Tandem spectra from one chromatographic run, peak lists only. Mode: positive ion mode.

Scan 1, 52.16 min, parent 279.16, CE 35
197.40|20;
204.89|100;
261.37|79

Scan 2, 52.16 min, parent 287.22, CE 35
199.06|15;
215.22|7;
243.96|8;
246.17|14;
269.11|100;
270.20|18;
275.20|17

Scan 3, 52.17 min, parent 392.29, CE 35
149.13|37;
149.97|30;
205.32|24;
244.24|17;
261.82|100;
275.62|43;
279.30|30;
290.09|20;
360.54|90;
374.08|43

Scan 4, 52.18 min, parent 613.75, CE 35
298.28|46;
415.10|53;
516.90|73;
568.66|39;
575.15|100;
582.85|92;
594.53|70;
596.68|59;
605.00|39;
609.46|57

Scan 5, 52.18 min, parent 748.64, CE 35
260.29|60;
385.02|43;
555.87|38;
713.68|100;
745.38|41

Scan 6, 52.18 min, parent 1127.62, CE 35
583.53|100

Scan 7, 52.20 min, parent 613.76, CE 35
499.65|24;
596.52|100

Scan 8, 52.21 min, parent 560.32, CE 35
462.61|100;
501.54|32

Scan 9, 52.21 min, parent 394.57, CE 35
200.87|53;
209.12|29;
281.06|24;
292.31|62;
298.71|100;
310.08|29;
347.78|43;
358.62|66;
362.45|34;
376.90|63

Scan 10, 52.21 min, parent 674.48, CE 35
189.85|31;
219.06|28;
346.94|37;
463.39|33;
591.23|100;
636.95|30;
674.17|89

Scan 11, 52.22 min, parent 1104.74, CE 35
715.03|52;
1016.67|100;
1027.37|35;
1086.39|93

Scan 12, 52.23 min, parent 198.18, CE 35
80.97|100;
82.98|73;
106.91|67;
111.07|32;
114.14|29;
124.72|31;
128.30|55;
156.36|51;
179.86|49;
186.06|46

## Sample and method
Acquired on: LTQ-FT (Thermo Fisher Scientific)
Sample: a blank or control run
Dataset: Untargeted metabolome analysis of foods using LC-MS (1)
